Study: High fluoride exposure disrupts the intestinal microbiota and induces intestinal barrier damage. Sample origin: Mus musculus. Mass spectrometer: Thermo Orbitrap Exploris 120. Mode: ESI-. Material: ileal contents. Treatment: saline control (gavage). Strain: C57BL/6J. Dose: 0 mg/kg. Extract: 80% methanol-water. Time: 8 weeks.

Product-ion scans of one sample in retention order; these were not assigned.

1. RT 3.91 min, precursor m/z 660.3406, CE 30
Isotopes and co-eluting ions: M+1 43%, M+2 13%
strong (>30%): 660.3405
weak (<5%): 152.9957 171.0061 195.0656 225.0772 433.2347 514.2819 569.2027 570.2031 644.1658

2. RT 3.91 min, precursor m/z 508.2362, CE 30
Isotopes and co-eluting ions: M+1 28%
strong (>30%): 508.2358
weak (<5%): 85.0292 113.0244 330.1740 490.2260

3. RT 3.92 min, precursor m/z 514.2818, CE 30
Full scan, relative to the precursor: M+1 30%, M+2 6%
strong (>30%): 514.2821
weak (<5%): 514.0796 514.4424 514.4819

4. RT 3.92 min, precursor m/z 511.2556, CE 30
strong (>30%): 511.2542
weak (<5%): 56.9197

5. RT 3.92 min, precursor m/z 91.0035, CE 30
strong (>30%): 44.9981

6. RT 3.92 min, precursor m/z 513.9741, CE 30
strong (>30%): 57.1436

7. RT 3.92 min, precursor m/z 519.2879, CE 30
strong (>30%): 519.2885
weak (<5%): 57.5887 57.6999

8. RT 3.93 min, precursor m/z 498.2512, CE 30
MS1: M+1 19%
strong (>30%): 498.2516
weak (<5%): 55.3623

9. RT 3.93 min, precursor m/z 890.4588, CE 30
strong (>30%): 514.2828
medium (5-30%): 515.2858

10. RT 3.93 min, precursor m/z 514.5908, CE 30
strong (>30%): 514.2824
weak (<5%): 514.0814 514.4430 514.4835

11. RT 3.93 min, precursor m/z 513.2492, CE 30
strong (>30%): 56.9197 57.0312 124.0076
medium (5-30%): 63.0425 63.9252 127.8300 135.0977 272.7135

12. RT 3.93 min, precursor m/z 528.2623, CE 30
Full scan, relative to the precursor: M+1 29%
strong (>30%): 528.2618
weak (<5%): 528.0539 528.0950 528.4294 528.4721

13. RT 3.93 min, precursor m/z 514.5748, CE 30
strong (>30%): 514.2824
weak (<5%): 514.0802 514.4432 514.4833

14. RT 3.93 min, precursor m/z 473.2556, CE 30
strong (>30%): 473.2569
weak (<5%): 52.5851

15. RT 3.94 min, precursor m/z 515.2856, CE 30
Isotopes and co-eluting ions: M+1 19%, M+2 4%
strong (>30%): 57.4775 57.5885
medium (5-30%): 129.5766

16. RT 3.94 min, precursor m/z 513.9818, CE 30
strong (>30%): 57.1436

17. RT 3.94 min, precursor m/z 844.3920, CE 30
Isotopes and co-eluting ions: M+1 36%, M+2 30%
strong (>30%): 514.2827
weak (<5%): 515.2863

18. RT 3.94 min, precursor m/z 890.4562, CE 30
strong (>30%): 514.2829
medium (5-30%): 515.2865

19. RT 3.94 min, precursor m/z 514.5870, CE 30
strong (>30%): 514.2826
weak (<5%): 514.0806 514.4434 514.4828

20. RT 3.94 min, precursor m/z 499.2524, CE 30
strong (>30%): 499.2549
weak (<5%): 55.3624 55.4738 80.9653

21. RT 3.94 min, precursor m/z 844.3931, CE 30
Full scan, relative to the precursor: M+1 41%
strong (>30%): 514.2830 515.2864 516.2844
weak (<5%): 517.2872

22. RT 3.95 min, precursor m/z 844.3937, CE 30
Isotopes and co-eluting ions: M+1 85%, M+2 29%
strong (>30%): 514.2818
medium (5-30%): 515.2853

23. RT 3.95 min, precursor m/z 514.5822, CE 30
strong (>30%): 514.2825
weak (<5%): 514.0805 514.4433 514.4832

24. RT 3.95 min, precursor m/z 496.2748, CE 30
strong (>30%): 496.2728
weak (<5%): 72.5288 298.4118 330.3485

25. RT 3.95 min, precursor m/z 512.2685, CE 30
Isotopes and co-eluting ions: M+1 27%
strong (>30%): 512.2663
weak (<5%): 56.9196

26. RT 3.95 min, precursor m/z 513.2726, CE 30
strong (>30%): 513.2709
weak (<5%): 56.9197 57.0312 63.9485 85.8688 124.0072

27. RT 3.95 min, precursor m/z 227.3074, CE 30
strong (>30%): 79.9573 80.9652 145.9602 181.0717 188.0313

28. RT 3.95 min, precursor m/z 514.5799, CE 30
strong (>30%): 514.2824
weak (<5%): 514.0801 514.4422 514.4825

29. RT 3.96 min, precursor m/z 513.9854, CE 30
strong (>30%): 514.2825
weak (<5%): 514.0801 514.4427 514.4832

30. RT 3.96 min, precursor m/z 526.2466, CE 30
strong (>30%): 526.2458
weak (<5%): 116.8611 122.9759 124.0072 152.9961 273.9831

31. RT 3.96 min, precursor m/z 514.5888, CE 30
strong (>30%): 514.2823
weak (<5%): 514.0800 514.4432 514.4827

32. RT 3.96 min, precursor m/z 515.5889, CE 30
strong (>30%): 515.2860
weak (<5%): 514.2827 515.0841 515.4422 515.4879

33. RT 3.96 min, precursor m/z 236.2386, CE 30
strong (>30%): 79.9575 80.9653 96.9602 179.0494

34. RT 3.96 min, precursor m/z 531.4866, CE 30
strong (>30%): 59.0323 122.9753
medium (5-30%): 531.4915

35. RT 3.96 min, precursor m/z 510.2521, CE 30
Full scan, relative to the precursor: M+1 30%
strong (>30%): 510.2512
weak (<5%): 56.6957

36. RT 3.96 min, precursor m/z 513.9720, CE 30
strong (>30%): 57.1436

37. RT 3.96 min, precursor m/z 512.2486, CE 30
strong (>30%): 56.9196

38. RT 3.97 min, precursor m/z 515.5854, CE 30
strong (>30%): 515.2861
weak (<5%): 514.2827 515.0864 515.4883

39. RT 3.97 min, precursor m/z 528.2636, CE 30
strong (>30%): 528.2620
weak (<5%): 528.0534 528.0944 528.4296 528.4714

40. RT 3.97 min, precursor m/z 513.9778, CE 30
strong (>30%): 57.1436

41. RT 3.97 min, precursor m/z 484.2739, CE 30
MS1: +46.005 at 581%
strong (>30%): 484.2722
weak (<5%): 53.8090

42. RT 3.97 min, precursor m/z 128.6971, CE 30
strong (>30%): 85.0295 93.8617

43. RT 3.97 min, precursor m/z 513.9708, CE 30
strong (>30%): 57.1436

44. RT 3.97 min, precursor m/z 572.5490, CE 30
strong (>30%): 74.8659 122.5442 133.3031 492.6119

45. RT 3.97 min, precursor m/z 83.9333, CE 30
strong (>30%): 56.8993

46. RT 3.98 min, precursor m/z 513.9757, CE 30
strong (>30%): 57.1436

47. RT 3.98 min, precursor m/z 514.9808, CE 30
strong (>30%): 514.2823
medium (5-30%): 515.2864
weak (<5%): 514.0806 514.4425 514.4832

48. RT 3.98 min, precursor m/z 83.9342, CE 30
strong (>30%): 40.8841 42.1808 42.7132 43.6927 44.2190 47.5801 57.3824

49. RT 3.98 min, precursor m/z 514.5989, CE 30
strong (>30%): 514.2822
weak (<5%): 514.0801 514.4425 514.4828

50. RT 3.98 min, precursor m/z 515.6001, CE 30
strong (>30%): 515.2860
weak (<5%): 514.2833 515.0867 515.4888

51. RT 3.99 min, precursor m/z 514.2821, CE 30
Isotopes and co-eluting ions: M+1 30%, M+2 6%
strong (>30%): 514.2822
weak (<5%): 514.0810 514.4425 514.4836

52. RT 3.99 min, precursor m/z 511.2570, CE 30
strong (>30%): 511.2545
weak (<5%): 56.9197 335.2231

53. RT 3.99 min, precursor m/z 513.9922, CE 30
strong (>30%): 514.2823
weak (<5%): 514.0805 514.4434 514.4837

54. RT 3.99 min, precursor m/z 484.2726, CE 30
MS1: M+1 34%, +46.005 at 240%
strong (>30%): 484.2723
weak (<5%): 53.8090

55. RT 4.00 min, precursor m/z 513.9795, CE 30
strong (>30%): 57.1436

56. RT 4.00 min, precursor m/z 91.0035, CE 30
strong (>30%): 44.9981

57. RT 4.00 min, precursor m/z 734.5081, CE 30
strong (>30%): 86.9131 92.2606 94.4887 106.3348 127.6116 168.0634 514.2829

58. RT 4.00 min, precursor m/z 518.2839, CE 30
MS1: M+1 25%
strong (>30%): 517.2864 518.2866
weak (<5%): 518.0828 518.4925

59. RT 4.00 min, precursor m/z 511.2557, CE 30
strong (>30%): 511.2545
medium (5-30%): 56.9196
weak (<5%): 335.2221

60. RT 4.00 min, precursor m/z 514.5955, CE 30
strong (>30%): 514.2822
weak (<5%): 514.0806 514.4415 514.4824

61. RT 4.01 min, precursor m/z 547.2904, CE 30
strong (>30%): 547.2914
weak (<5%): 60.8114

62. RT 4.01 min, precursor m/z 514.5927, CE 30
strong (>30%): 514.2823
weak (<5%): 514.0806 514.4427 514.4836

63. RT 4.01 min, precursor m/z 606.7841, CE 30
strong (>30%): 66.2143 108.3996 153.6828 227.3077

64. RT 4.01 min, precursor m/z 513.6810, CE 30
strong (>30%): 55.0141

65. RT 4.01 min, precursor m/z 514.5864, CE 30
strong (>30%): 514.2824
weak (<5%): 514.0807 514.1257 514.4431 514.4836

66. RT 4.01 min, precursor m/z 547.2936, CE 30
strong (>30%): 547.2927
weak (<5%): 60.8115

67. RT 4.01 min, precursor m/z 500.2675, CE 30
strong (>30%): 500.2675
weak (<5%): 55.5863

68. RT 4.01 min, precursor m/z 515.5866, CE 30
strong (>30%): 515.2860
weak (<5%): 514.2825 515.0867 515.4893

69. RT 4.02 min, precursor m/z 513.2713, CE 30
strong (>30%): 513.2700
weak (<5%): 56.9157 56.9196 57.0311

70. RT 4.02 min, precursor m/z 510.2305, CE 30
strong (>30%): 56.6957

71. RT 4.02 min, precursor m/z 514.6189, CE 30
strong (>30%): 57.1436

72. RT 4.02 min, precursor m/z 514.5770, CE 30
strong (>30%): 514.2823
weak (<5%): 513.2732 514.0804 514.4431 514.4837

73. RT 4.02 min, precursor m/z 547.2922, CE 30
strong (>30%): 547.2927
weak (<5%): 60.8115

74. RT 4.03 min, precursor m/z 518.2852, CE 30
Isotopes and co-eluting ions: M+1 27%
strong (>30%): 517.2865 518.2869
weak (<5%): 518.0821 518.4935

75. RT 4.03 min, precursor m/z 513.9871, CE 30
strong (>30%): 57.0312

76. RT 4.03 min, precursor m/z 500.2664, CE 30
strong (>30%): 500.2671
weak (<5%): 499.2948 500.0726 500.4606

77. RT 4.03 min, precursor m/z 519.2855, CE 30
strong (>30%): 519.2884
weak (<5%): 57.5886 57.6999

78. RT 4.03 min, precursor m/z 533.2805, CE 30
strong (>30%): 533.2804
weak (<5%): 115.8395 386.7876

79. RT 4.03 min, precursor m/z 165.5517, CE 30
strong (>30%): 47.9384 97.0183 147.0453 148.0488

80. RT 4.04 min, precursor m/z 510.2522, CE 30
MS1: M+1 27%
strong (>30%): 510.2513
weak (<5%): 56.6957

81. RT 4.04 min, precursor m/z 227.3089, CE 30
strong (>30%): 53.5073 56.4987 58.4666 60.1606 98.9127 151.3346 164.7415 181.0723 188.0294 198.4045

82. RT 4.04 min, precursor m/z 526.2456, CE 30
strong (>30%): 526.2457
weak (<5%): 58.4729

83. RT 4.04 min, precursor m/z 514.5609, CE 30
strong (>30%): 514.2816
weak (<5%): 513.2729 514.0797 514.4807

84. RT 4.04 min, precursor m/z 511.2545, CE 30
strong (>30%): 56.9193 511.2581
medium (5-30%): 128.0714

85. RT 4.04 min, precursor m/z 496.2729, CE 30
strong (>30%): 496.2725
weak (<5%): 55.1425

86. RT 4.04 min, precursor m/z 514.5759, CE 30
strong (>30%): 514.2817
weak (<5%): 513.2720 514.0788 514.4813

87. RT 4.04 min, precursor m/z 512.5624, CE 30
strong (>30%): 56.9197
medium (5-30%): 56.9158

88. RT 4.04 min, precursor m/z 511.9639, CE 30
strong (>30%): 56.9196
medium (5-30%): 56.9158

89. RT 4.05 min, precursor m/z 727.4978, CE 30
strong (>30%): 111.8608 231.1797 389.3236 491.4590 512.2736 653.5089

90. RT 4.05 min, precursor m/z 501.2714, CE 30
strong (>30%): 501.2752
weak (<5%): 80.9654 184.0176 263.0968

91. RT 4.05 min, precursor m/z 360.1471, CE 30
strong (>30%): 360.1474
weak (<5%): 79.9572 124.0067 205.0402

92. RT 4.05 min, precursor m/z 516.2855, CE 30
strong (>30%): 516.2849
medium (5-30%): 57.4773
weak (<5%): 57.3662

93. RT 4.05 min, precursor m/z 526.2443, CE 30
strong (>30%): 526.2458
weak (<5%): 58.4729

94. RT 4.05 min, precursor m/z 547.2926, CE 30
strong (>30%): 547.2941
medium (5-30%): 60.9231
weak (<5%): 79.9393 112.9178 211.8910 340.2179 398.1763 424.9363

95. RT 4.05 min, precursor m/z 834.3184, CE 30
strong (>30%): 321.0430 512.2675
medium (5-30%): 513.2704

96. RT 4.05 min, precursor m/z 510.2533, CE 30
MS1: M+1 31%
strong (>30%): 510.2511
weak (<5%): 56.6957

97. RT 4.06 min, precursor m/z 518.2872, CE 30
strong (>30%): 518.2864
medium (5-30%): 517.2861
weak (<5%): 518.0814 518.4932

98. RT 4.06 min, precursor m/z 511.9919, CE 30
strong (>30%): 56.9197
medium (5-30%): 56.9158

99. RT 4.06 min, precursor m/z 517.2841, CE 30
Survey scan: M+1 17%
strong (>30%): 516.2847 517.2845
weak (<5%): 517.0818 517.4897

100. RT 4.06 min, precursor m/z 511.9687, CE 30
strong (>30%): 56.9197

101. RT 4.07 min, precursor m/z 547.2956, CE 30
strong (>30%): 547.2930
weak (<5%): 60.8116

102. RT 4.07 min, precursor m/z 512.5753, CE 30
strong (>30%): 56.9196
medium (5-30%): 56.9157

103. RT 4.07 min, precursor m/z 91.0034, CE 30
strong (>30%): 44.9981

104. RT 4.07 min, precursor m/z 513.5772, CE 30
strong (>30%): 57.0312

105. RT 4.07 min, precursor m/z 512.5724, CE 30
strong (>30%): 56.9196
medium (5-30%): 56.9157

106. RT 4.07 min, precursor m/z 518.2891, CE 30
strong (>30%): 518.2862
weak (<5%): 57.5885

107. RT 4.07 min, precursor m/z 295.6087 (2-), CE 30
strong (>30%): 297.1178
medium (5-30%): 96.9600 295.6082 297.6154 495.2596 496.2683

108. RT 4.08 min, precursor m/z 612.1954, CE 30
strong (>30%): 514.2798 612.1915
medium (5-30%): 116.9282 164.8951 510.2520 513.2730 576.1724 594.1825
weak (<5%): 512.2678 566.1863

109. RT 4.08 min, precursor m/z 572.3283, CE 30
strong (>30%): 572.3250
weak (<5%): 63.5929 363.1669

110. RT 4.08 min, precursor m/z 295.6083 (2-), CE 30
strong (>30%): 297.1177
medium (5-30%): 96.9599 295.6086 297.6150 495.2601 496.2693

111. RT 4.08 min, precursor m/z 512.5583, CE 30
strong (>30%): 56.9197
medium (5-30%): 56.9158

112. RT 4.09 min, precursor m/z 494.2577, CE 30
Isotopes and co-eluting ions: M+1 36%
strong (>30%): 494.2551
weak (<5%): 54.9184 464.3024

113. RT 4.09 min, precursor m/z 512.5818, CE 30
strong (>30%): 56.9197
medium (5-30%): 56.9158

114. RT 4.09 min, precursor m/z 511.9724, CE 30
strong (>30%): 56.9197
medium (5-30%): 56.9158

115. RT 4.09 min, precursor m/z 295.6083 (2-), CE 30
strong (>30%): 295.6082
medium (5-30%): 96.9599 494.2565
weak (<5%): 297.1183 495.2612 496.2696

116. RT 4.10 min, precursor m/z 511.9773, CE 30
strong (>30%): 56.9197
medium (5-30%): 56.9158

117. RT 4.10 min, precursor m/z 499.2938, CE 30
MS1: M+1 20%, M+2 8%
strong (>30%): 499.2894
weak (<5%): 407.2991

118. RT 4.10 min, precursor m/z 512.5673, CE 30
strong (>30%): 56.9197
